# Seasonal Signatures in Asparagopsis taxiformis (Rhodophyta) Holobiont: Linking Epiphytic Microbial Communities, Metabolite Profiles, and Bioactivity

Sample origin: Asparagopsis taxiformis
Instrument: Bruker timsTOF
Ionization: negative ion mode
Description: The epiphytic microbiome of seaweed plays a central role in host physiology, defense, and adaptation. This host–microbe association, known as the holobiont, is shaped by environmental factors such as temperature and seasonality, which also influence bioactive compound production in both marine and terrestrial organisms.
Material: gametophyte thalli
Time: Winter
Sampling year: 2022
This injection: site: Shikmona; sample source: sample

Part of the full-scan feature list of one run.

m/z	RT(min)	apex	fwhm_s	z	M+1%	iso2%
465.3078	10.23	3.8e3	78	-	-	-
626.2715	10.23	2.1e3	13	-	-	-
1004.3484	10.23	1.3e3	28	-	-	-
469.2288	10.26	1.2e3	23	-	-	-
311.2960	10.29	4.2e3	9	-	-	-
591.4629	10.29	1.2e3	30	-	-	-
818.3085	10.32	3.2e3	35	-	-	-
429.2131	10.32	1.7e3	26	-	-	-
664.4909	10.35	4.0e3	95	-	-	-
332.2963	10.35	3.3e3	11	-	-	-
405.0372	10.35	2.4e3	22	-	-	-
638.4924	10.35	2.3e3	9	-	-	-
678.2784	10.35	2.2e3	15	1	64	-
517.2858	10.35	2.0e3	61	-	-	-
556.3010	10.35	1.6e3	21	-	-	-
294.1802	10.35	1.1e3	17	-	-	-
602.5153	10.38	3.2e3	15	-	-	-
643.4792	10.38	2.6e3	26	-	-	-
648.5217	10.38	1.6e3	9	-	-	-
276.8753	10.38	1.6e3	50	-	-	-
657.4301	10.38	1.5e3	13	-	-	-
366.2680	10.38	1.4e3	21	-	-	-
323.2957	10.41	4.2e3	13	-	-	-
677.2802	10.41	2.0e3	35	-	-	-
395.3893	10.41	2.0e3	32	-	-	-
351.2034	10.45	4.1e3	125	-	-	-
681.4126	10.45	3.9e3	9	-	-	-
523.3926	10.45	2.6e3	90	-	-	-
367.2624	10.45	1.9e3	58	-	-	-
365.2653	10.48	4.3e3	61	-	-	-
712.6097	10.48	2.8e3	20	1	47	-
1207.7663	10.48	2.5e3	11	1	80	-
830.4955	10.48	2.4e3	9	-	-	-
297.0476	10.51	3.5e3	13	-	-	-
699.4213	10.51	2.7e3	17	-	-	-
378.2966	10.51	1.3e3	34	-	-	-
735.4818	10.54	4.0e3	13	1	49	-
570.5105	10.54	3.8e3	15	-	-	-
555.2672	10.54	2.6e3	116	1	52	-
699.5050	10.54	2.1e3	7	-	-	-
606.4852	10.54	1.8e3	11	-	-	-
244.8283	10.54	1.4e3	33	-	-	-
694.3914	10.57	2.8e3	9	-	-	-
480.3777	10.57	2.6e3	58	-	-	-
641.5000	10.57	1.7e3	16	-	-	-
736.2895	10.57	1.6e3	9	-	-	-
671.4910	10.57	1.4e3	7	-	-	-
132.8678	10.57	1.2e3	13	-	-	-
419.1518	10.60	3.1e3	132	-	-	-
813.5284	10.60	3.1e3	22	1	48	45
679.3980	10.60	1.4e3	13	-	-	-
468.2344	10.60	1.2e3	18	-	-	-
328.2857	10.63	3.0e3	11	-	-	-
765.5272	10.63	2.3e3	16	-	-	-
695.4720	10.63	1.8e3	20	-	-	-
357.0149	10.63	1.8e3	9	-	-	-
345.2833	10.63	1.7e3	44	-	-	-
352.2054	10.63	1.4e3	43	-	-	-
523.3370	10.63	1.4e3	15	-	-	-
131.9447	10.63	1.4e3	13	-	-	-
601.3561	10.63	1.2e3	13	-	-	-
723.4548	10.66	4.3e3	88	-	-	-
734.3097	10.66	3.1e3	17	-	-	-
363.1850	10.66	2.7e3	87	-	-	-
621.4823	10.66	2.3e3	76	-	-	-
665.4905	10.66	2.0e3	91	-	-	-
760.6206	10.66	2.0e3	77	-	-	-
751.5369	10.66	1.7e3	35	-	-	-
555.3100	10.66	1.6e3	49	-	-	-
582.3592	10.66	1.6e3	81	-	-	-
404.3276	10.66	1.3e3	15	-	-	-
688.5005	10.66	1.1e3	15	-	-	-
562.4850	10.69	4.3e3	9	-	-	-
311.2962	10.69	3.2e3	13	-	-	-
872.4677	10.69	2.7e3	22	-	-	-
365.2846	10.69	2.4e3	22	-	-	-
282.2806	10.69	2.2e3	33	-	-	-
531.3732	10.69	2.0e3	75	-	-	-
882.4953	10.69	1.8e3	16	-	-	-
978.6464	10.69	1.5e3	7	-	-	-
277.1824	10.69	1.5e3	26	-	-	-
769.4861	10.69	1.3e3	13	-	-	-
409.3115	10.72	3.6e3	8	-	-	-
732.2943	10.72	3.5e3	7	-	-	-
485.2715	10.72	3.2e3	78	-	-	-
711.4236	10.72	3.2e3	9	-	-	-
515.2820	10.72	2.6e3	90	-	-	-
591.4306	10.72	2.4e3	63	-	-	-
709.4072	10.72	2.0e3	13	-	-	-
963.6264	10.72	2.0e3	11	-	-	-
549.4225	10.72	1.7e3	62	-	-	-
421.1494	10.72	1.7e3	81	-	-	-
258.8441	10.72	1.7e3	38	-	-	-
553.3121	10.72	1.6e3	71	-	-	-
487.3645	10.72	1.5e3	35	-	-	-
419.3007	10.72	1.3e3	8	-	-	-
691.5194	10.75	2.2e3	56	-	-	-
609.4396	10.75	1.4e3	8	-	-	-
569.3292	10.78	3.8e3	64	1	49	57
941.1393	10.78	3.7e3	13	1	56	-
746.3469	10.78	3.3e3	21	-	-	-
357.3197	10.78	3.0e3	59	-	-	-
732.3297	10.78	2.5e3	26	-	-	-
534.3047	10.78	2.3e3	8	-	-	-
121.0297	10.78	1.6e3	55	-	-	-
606.4486	10.78	1.3e3	23	-	-	-
526.3125	10.78	1.2e3	24	-	-	-
365.2189	10.81	2.5e3	68	-	-	-
719.4829	10.81	2.1e3	11	3	100	-
614.5374	10.81	1.8e3	9	-	-	-
843.4959	10.81	1.7e3	35	-	-	-
569.2829	10.81	1.6e3	39	-	-	-
645.5133	10.81	1.6e3	72	-	-	-
174.0775	10.81	1.5e3	35	-	-	-
881.4696	10.81	1.3e3	17	-	-	-
232.9249	10.85	3.1e3	11	-	-	-
611.3835	10.85	2.8e3	55	1	54	-
798.3944	10.85	2.6e3	34	-	-	-
1211.7532	10.85	2.5e3	19	1	90	83
732.5918	10.85	2.5e3	19	-	-	-
719.7763	10.85	2.3e3	9	-	-	-
719.0005	10.85	2.3e3	9	-	-	-
425.1854	10.85	2.3e3	61	-	-	-
718.8522	10.85	2.1e3	13	-	-	-
718.8228	10.85	2.0e3	9	-	-	-
719.1669	10.85	2.0e3	13	2	130	-
433.2636	10.85	1.9e3	74	-	-	-
719.4540	10.85	1.9e3	13	-	-	-
719.8470	10.85	1.9e3	11	-	-	-
765.5549	10.85	1.8e3	30	1	66	-
647.3068	10.85	1.8e3	70	-	-	-
744.6298	10.85	1.7e3	15	-	-	-
480.3078	10.85	1.6e3	39	-	-	-
683.5089	10.85	1.4e3	8	-	-	-
236.1059	10.85	1.4e3	103	-	-	-
537.3512	10.85	1.3e3	24	-	-	-
669.4113	10.88	4.3e3	13	-	-	-
719.5496	10.88	4.2e3	24	1	50	-
696.6152	10.88	3.8e3	19	1	46	-
727.5367	10.88	3.3e3	13	-	-	-
721.4993	10.88	3.1e3	40	1	51	105
1173.7607	10.88	3.0e3	15	1	82	-
537.3966	10.88	2.9e3	69	-	-	-
717.4367	10.88	2.8e3	15	-	-	-
718.9366	10.88	2.6e3	11	-	-	-
808.3015	10.88	2.6e3	11	-	-	-
810.3007	10.88	2.6e3	11	-	-	-
708.6510	10.88	2.4e3	36	-	-	-
727.4177	10.88	2.3e3	9	-	-	-
719.0713	10.88	2.3e3	13	1	71	-
719.1086	10.88	2.2e3	9	-	-	-
718.7203	10.88	2.1e3	11	-	-	-
846.2761	10.88	2.1e3	9	-	-	-
320.9982	10.88	2.1e3	8	-	-	-
562.4405	10.88	2.1e3	34	-	-	-
742.6222	10.88	2.0e3	9	-	-	-
755.5279	10.88	2.0e3	45	1	66	-
719.8946	10.88	2.0e3	9	-	-	-
669.6047	10.88	1.9e3	43	-	-	-
618.2814	10.88	1.6e3	11	-	-	-
749.5430	10.88	1.6e3	41	-	-	-
554.3624	10.88	1.6e3	33	-	-	-
393.3741	10.88	1.5e3	23	-	-	-
501.4170	10.91	4.3e3	56	1	44	-
761.5771	10.91	4.2e3	68	1	65	45
539.3268	10.91	3.9e3	54	1	48	-
728.6380	10.91	3.4e3	37	-	-	-
822.6490	10.91	3.3e3	43	-	-	-
823.6453	10.91	3.1e3	50	1	50	-
845.6367	10.91	3.1e3	40	1	66	-
742.6537	10.91	2.9e3	38	1	48	-
888.4983	10.91	2.8e3	26	1	57	-
801.5726	10.91	2.6e3	41	-	-	-
311.1177	10.91	2.5e3	86	-	-	-
724.4566	10.91	2.4e3	86	-	-	-
718.9810	10.91	2.1e3	8	-	-	-
657.3348	10.91	2.0e3	31	-	-	-
455.2718	10.91	1.7e3	48	-	-	-
779.5744	10.91	1.7e3	38	-	-	-
514.3608	10.91	1.5e3	33	-	-	-
671.2978	10.91	1.5e3	29	-	-	-
421.2813	10.91	1.4e3	33	-	-	-
671.3519	10.91	1.4e3	11	-	-	-
479.3053	10.94	3.9e3	54	-	-	-
654.6048	10.94	3.9e3	30	1	48	-
815.5886	10.94	3.7e3	40	1	46	-
681.4940	10.94	2.9e3	9	-	-	-
367.1625	10.94	2.7e3	79	-	-	-
635.4897	10.94	2.7e3	8	-	-	-
695.5111	10.94	2.7e3	13	-	-	-
692.5795	10.94	2.5e3	42	-	-	-
237.0988	10.94	2.3e3	72	-	-	-
845.4737	10.94	2.3e3	15	-	-	-
773.6328	10.94	2.2e3	55	1	73	-
284.2613	10.94	2.2e3	33	-	-	-
837.4913	10.94	2.1e3	18	-	-	-
144.9649	10.94	2.0e3	156	-	-	-
755.4246	10.94	2.0e3	40	-	-	-
487.2692	10.94	1.6e3	25	-	-	-
714.6257	10.94	1.6e3	24	-	-	-
